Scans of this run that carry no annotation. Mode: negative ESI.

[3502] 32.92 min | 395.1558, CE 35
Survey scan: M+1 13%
MZ, I
124.9635, 28
142.8580, 12
233.0631, 26
251.0782, 40
277.3192, 4
293.0318, 100
295.2524, 8
319.3327, 3
333.1155, 25
339.2289, 26
349.2053, 4
351.2051, 33
377.3248, 5

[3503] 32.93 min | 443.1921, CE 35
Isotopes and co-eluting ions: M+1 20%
MZ, I
128.9597, 9
130.9722, 20
143.0575, 41
148.9263, 12
158.9246, 19
161.0278, 55
171.0938, 7
179.1110, 9
189.1070, 33
201.0719, 20
206.8857, 6
217.0104, 5
219.2060, 59
232.1358, 8
237.2131, 100
239.1135, 13
245.1456, 5
280.0233, 8
281.1777, 44
327.1844, 9
328.0648, 6
363.2427, 6
395.2188, 5
399.3933, 13
400.2457, 7
407.2519, 10
413.0482, 11
425.2468, 68

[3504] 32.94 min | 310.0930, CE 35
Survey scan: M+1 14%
MZ, I
129.0076, 19
292.1829, 100

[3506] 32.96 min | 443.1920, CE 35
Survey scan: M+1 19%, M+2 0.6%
MZ, I
125.0101, 20
131.0937, 6
142.9758, 42
148.8667, 22
159.0826, 6
161.0044, 26
171.0238, 5
177.0516, 8
178.9852, 18
189.1212, 23
200.9448, 17
214.9758, 7
219.0637, 34
227.0816, 4
237.1244, 100
259.1623, 14
263.1146, 7
264.2451, 14
281.0973, 41
293.1853, 6
297.0624, 7
309.8503, 6
353.1827, 15
381.1913, 8
398.3435, 10
399.2362, 8
400.2107, 11
425.2594, 52

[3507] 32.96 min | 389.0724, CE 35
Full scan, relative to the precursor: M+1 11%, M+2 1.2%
MZ, I
128.9906, 6
146.9644, 9
173.0052, 8
191.0354, 100
197.0633, 4
208.9849, 8
371.0728, 28

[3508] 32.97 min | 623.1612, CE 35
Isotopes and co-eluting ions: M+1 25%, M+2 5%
MZ, I
415.1558, 100

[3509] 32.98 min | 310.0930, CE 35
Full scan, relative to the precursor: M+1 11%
MZ, I
128.9882, 22
180.0888, 4
292.1331, 100

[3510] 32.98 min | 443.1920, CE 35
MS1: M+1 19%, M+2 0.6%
MZ, I
125.0803, 4
128.9792, 4
130.9055, 13
143.0904, 55
148.8192, 12
151.1256, 6
158.9449, 10
160.9147, 50
177.1179, 7
178.9008, 26
189.1626, 34
201.1788, 7
207.1504, 5
219.1454, 33
237.1256, 100
238.0661, 21
263.2691, 12
281.1568, 42
293.1779, 9
299.2280, 7
357.4025, 4
381.1604, 9
399.4675, 9
400.1808, 7
414.3489, 10
423.2897, 5
425.3612, 49
426.2475, 24

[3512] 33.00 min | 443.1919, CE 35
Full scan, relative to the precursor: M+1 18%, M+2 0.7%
MZ, I
125.1009, 5
129.1281, 8
143.0817, 61
159.1338, 5
161.0418, 43
177.1320, 8
178.1986, 10
179.0687, 11
189.1372, 47
200.7871, 12
219.2111, 49
237.2032, 100
263.1615, 9
281.2638, 28
291.2060, 5
322.1400, 5
323.2811, 4
327.2105, 4
381.4114, 4
397.2242, 15
425.2207, 42

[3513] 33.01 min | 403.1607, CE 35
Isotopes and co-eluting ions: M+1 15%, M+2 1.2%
MZ, I
130.8684, 13
142.9631, 5
145.0971, 5
159.0147, 7
160.9477, 43
163.0653, 25
179.1208, 47
197.1061, 17
203.1055, 3
205.1180, 7
221.1181, 18
223.1000, 8
241.1291, 35
357.1097, 5
359.3011, 4
385.2701, 100

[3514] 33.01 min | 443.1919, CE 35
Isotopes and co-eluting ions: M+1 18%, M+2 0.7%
MZ, I
131.0289, 10
143.0380, 47
149.0378, 8
158.9520, 12
161.0308, 63
161.8586, 4
178.9959, 24
189.0933, 22
201.1962, 17
202.1545, 8
207.0227, 5
219.1587, 51
220.1963, 7
237.1404, 100
238.1389, 11
263.2517, 8
281.1542, 32
282.1658, 7
381.1137, 3
382.1875, 3
399.6692, 3
400.3262, 7
414.4556, 7
425.2357, 46
426.2602, 11

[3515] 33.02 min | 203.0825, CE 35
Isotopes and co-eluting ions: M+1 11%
MZ, I
116.0143, 31
142.0548, 14
159.0218, 100
186.1067, 10

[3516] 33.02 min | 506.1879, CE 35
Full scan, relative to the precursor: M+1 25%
MZ, I
304.0370, 7
443.3195, 100
460.2226, 3

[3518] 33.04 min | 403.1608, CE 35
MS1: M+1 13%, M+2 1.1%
MZ, I
118.9816, 5
130.9408, 21
142.9569, 8
145.0982, 7
159.0728, 5
161.0762, 41
163.0103, 28
179.0900, 60
197.1738, 13
205.1536, 9
221.1531, 36
223.0995, 11
241.2001, 44
358.3778, 3
359.3336, 5
385.2997, 100

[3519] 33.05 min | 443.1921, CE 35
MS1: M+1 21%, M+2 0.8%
MZ, I
125.0024, 4
130.9973, 11
142.9681, 52
143.9453, 3
148.8994, 11
159.0219, 16
161.0687, 59
161.8904, 4
172.0829, 4
178.9294, 35
189.1398, 18
190.0794, 6
201.1921, 9
219.1705, 55
220.1989, 12
237.1541, 100
238.2843, 14
263.2419, 15
281.2504, 32
282.3058, 15
307.1887, 9
366.1409, 7
383.1129, 3
400.4053, 6
408.3575, 6
413.0150, 3
425.3584, 49
426.2306, 25

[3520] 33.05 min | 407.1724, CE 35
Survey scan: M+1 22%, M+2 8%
MZ, I
203.0219, 100
389.1272, 10

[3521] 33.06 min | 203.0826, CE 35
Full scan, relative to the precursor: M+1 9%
MZ, I
115.9482, 34
141.9861, 13
159.0019, 100
186.0720, 10

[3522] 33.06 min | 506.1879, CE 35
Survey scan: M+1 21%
MZ, I
303.9960, 9
443.2657, 100
460.1972, 7

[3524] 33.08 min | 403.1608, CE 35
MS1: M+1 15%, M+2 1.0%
MZ, I
118.9961, 4
130.8272, 16
143.1040, 11
145.0446, 10
160.9415, 39
163.1252, 46
179.0172, 76
197.0518, 17
221.0980, 23
223.0083, 7
241.1185, 50
385.2773, 100

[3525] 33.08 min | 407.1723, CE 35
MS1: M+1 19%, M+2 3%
MZ, I
203.1171, 100
292.0383, 4
361.2738, 4
389.1786, 8
390.1323, 3

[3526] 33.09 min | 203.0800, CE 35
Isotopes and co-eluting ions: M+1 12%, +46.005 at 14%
MZ, I
115.9116, 35
141.9983, 15
159.0318, 100
186.0576, 10

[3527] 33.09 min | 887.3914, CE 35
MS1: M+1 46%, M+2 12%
MZ, I
320.2266, 6
395.4333, 8
403.1545, 43
404.1553, 19
417.1332, 6
423.2284, 11
427.3330, 22
434.3780, 10
443.3616, 100
444.4067, 47
445.0602, 7
461.1842, 11
470.5074, 9
493.9913, 29
500.3884, 23
515.4608, 28
683.0112, 22
689.2160, 23
696.4188, 42
705.4871, 14
723.2637, 22
725.0322, 7
753.2225, 58
805.5732, 25
843.2525, 28
851.2620, 28
868.5099, 31
869.1564, 27

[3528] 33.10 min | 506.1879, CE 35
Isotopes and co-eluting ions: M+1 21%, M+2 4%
MZ, I
304.1316, 7
443.2563, 100
460.2967, 4

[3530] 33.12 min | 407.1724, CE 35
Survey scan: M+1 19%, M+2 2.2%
MZ, I
203.1078, 100
227.1192, 8
292.2236, 4
377.0791, 7
389.2438, 26
390.2384, 13
397.7657, 7

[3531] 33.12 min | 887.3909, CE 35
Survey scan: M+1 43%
MZ, I
319.9146, 11
405.4152, 12
439.2076, 37
441.3445, 27
443.3407, 60
444.2800, 35
461.3798, 13
515.5128, 28
549.3257, 35
566.2220, 23
572.8804, 20
683.2437, 18
687.9619, 32
725.3237, 22
737.3456, 22
765.5840, 23
824.6986, 40
827.8619, 29
834.1659, 50
839.3442, 14
843.6044, 82
851.2132, 16
855.1794, 46
857.6564, 28
865.0666, 100
866.4756, 56
868.5800, 27
869.4221, 15

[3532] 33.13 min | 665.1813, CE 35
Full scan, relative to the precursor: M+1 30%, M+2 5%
MZ, I
461.1580, 100

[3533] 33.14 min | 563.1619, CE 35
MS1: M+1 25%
MZ, I
419.1732, 100
461.1495, 7

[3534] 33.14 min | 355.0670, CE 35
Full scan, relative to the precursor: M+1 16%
MZ, I
146.9376, 4
191.0632, 100
208.9864, 38
337.0041, 12

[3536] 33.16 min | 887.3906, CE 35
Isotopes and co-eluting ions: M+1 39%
MZ, I
302.2882, 19
320.2654, 25
320.9354, 16
381.1023, 18
403.2955, 100
404.2786, 41
409.3536, 9
427.3990, 39
444.2955, 7
445.0176, 10
459.0132, 22
514.4211, 20
565.5306, 4
621.4294, 20
683.2977, 33
725.5054, 17
753.8247, 23
825.7015, 61
843.7355, 21
856.0335, 25
868.1595, 74
869.0577, 15

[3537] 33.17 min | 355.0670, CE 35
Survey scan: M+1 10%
MZ, I
146.9496, 4
190.9681, 100
209.0115, 39
337.2042, 11

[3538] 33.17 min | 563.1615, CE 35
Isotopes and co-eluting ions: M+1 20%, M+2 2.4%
MZ, I
419.2077, 100
461.0787, 7

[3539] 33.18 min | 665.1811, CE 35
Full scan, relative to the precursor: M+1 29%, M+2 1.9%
MZ, I
461.1780, 100

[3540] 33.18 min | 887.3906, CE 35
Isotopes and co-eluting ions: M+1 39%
MZ, I
320.3670, 47
399.7683, 30
404.3967, 18
405.3675, 22
444.4917, 59
515.0281, 11
602.3923, 17
684.3588, 10
691.6133, 17
726.1478, 29
727.1994, 21
776.6298, 40
782.4721, 43
853.6625, 51
856.4251, 32
862.4167, 40
869.5018, 17
870.3704, 100
871.4551, 24
872.9426, 34

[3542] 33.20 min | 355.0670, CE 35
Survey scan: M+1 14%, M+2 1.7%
MZ, I
146.9654, 3
190.9377, 100
208.9892, 38
337.0440, 9

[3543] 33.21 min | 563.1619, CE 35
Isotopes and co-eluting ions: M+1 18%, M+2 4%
MZ, I
419.1802, 100
461.0785, 6

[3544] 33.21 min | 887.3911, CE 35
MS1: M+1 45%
MZ, I
305.2056, 45
400.9670, 22
403.3658, 35
442.1483, 53
444.5161, 14
462.9283, 12
481.1796, 11
548.4948, 12
549.5363, 24
610.2014, 40
618.7813, 100
641.4266, 23
661.6480, 18
684.0434, 61
726.5097, 52
744.2668, 21
785.9020, 85
820.8601, 18
826.5441, 80
834.8453, 25
848.7574, 79
856.9048, 81
870.3462, 31

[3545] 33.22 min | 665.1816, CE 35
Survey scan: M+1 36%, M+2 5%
MZ, I
461.1449, 100

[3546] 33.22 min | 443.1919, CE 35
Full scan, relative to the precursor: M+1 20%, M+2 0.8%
MZ, I
143.0263, 7
161.0303, 7
202.1632, 3
203.0779, 36
219.1980, 6
220.1942, 5
237.1423, 4
238.1391, 10
241.0204, 100
282.3246, 4
401.2695, 4
426.1582, 6

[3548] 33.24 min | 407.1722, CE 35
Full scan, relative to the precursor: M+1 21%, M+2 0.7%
MZ, I
195.0931, 3
203.1200, 100
204.1259, 72
209.0994, 3
224.2576, 4
251.1748, 3
258.1395, 4
264.9142, 7
268.0710, 4
293.2976, 4
328.3054, 8
372.3420, 7
374.3703, 5
390.1839, 17

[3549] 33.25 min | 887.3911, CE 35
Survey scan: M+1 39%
MZ, I
407.3053, 13
444.2722, 15
447.2283, 26
470.2770, 5
638.3610, 15
645.1030, 21
669.5255, 19
684.3365, 29
691.2993, 8
697.5281, 31
713.6382, 25
724.0096, 4
729.1777, 7
733.1700, 17
769.4366, 17
773.4591, 17
785.1550, 18
826.1183, 15
831.4734, 25
844.0693, 35
852.6419, 57
855.0839, 51
861.8976, 6
865.5966, 100
866.5703, 17
869.6691, 6
870.8265, 91
879.2208, 29

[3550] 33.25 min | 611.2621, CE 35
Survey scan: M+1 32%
MZ, I
232.9755, 8
281.2906, 19
296.2230, 9
353.3536, 10
405.2265, 31
406.9969, 9
408.4135, 16
424.9941, 41
429.2352, 23
449.2777, 15
459.4402, 24
464.9475, 27
465.7279, 15
467.4378, 16
481.5482, 15
492.7624, 16
496.2775, 19
518.5653, 12
521.3324, 12
536.2263, 16
539.5377, 11
547.0590, 24
567.5083, 24
571.0596, 28
592.2001, 92
593.3292, 100
601.4421, 8
602.8747, 8

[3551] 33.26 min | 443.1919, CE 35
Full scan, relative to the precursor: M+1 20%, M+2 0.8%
MZ, I
142.9836, 5
160.9968, 6
203.1331, 40
220.1466, 4
237.1470, 7
238.1828, 11
241.0601, 100
282.3476, 3
401.3495, 4
426.2426, 7

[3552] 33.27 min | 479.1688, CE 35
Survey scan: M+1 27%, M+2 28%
MZ, I
281.1807, 13
335.1938, 6
345.3449, 8
395.3615, 5
433.1961, 11
435.2575, 9
443.3194, 100
456.9972, 3

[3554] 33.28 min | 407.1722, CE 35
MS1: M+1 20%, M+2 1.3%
MZ, I
202.9925, 92
204.0319, 100
210.0452, 8
243.2533, 5
253.1040, 3
274.0629, 4
284.1903, 3
293.1572, 5
328.2947, 5
375.9916, 5
390.1884, 18

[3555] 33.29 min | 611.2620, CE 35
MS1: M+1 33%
MZ, I
245.2690, 9
281.1507, 7
284.2729, 7
315.0768, 8
330.1563, 7
379.6709, 15
389.3134, 23
405.1551, 7
406.6830, 23
431.3885, 9
434.6942, 8
461.3359, 21
464.7215, 31
467.1866, 21
479.0457, 9
482.4421, 15
490.2916, 8
523.1576, 9
537.3567, 11
564.8718, 7
566.8295, 7
567.6403, 8
580.2008, 8
583.2169, 25
588.6279, 16
592.3832, 32
593.1942, 100
601.6711, 20

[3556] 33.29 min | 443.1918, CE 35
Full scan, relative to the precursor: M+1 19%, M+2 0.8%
MZ, I
142.9929, 5
160.9338, 5
189.0679, 3
190.1180, 5
203.0759, 39
219.1370, 5
220.1478, 5
237.1201, 6
238.0957, 11
241.0450, 100
282.2242, 5
314.1010, 4
401.1814, 8
426.2482, 6

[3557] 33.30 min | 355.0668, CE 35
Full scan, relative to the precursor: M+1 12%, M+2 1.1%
MZ, I
146.9654, 4
190.9880, 100
191.9705, 12
209.0338, 31
209.9955, 5
337.0734, 9
338.0530, 3

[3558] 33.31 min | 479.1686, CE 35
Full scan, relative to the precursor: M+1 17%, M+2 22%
MZ, I
281.2177, 9
345.2820, 8
432.2774, 3
433.1363, 7
435.1643, 11
443.2729, 100
461.0590, 4
469.9741, 3

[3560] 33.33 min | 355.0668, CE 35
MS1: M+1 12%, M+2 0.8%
MZ, I
146.9298, 3
190.9496, 100
192.0333, 10
209.0264, 31
210.0661, 5
337.0720, 10
338.0836, 3

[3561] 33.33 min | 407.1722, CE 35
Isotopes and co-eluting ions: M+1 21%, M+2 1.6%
MZ, I
158.8735, 4
183.1732, 4
203.0565, 82
204.1071, 100
276.0984, 4
276.9918, 5
293.1293, 4
344.3706, 4
390.1895, 15
391.4195, 4

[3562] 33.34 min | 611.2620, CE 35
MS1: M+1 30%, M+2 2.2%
MZ, I
245.1212, 20
304.2977, 13
305.1671, 19
354.1239, 10
362.2216, 18
371.1248, 24
375.9027, 16
405.2285, 16
421.1123, 9
429.0874, 9
434.1398, 31
447.1414, 34
453.2339, 13
456.2495, 12
467.3272, 40
479.2272, 9
489.2066, 16
508.4863, 9
521.2952, 13
541.3539, 9
548.3425, 16
561.5728, 13
565.2377, 14
567.2220, 9
592.3632, 54
593.2354, 100
593.9263, 25
601.6247, 15

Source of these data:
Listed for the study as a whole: food metagenome, blank sample
Mass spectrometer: LTQ-FT (Thermo Fisher Scientific)
Sample: organism: food metagenome; food: Tofu
Title: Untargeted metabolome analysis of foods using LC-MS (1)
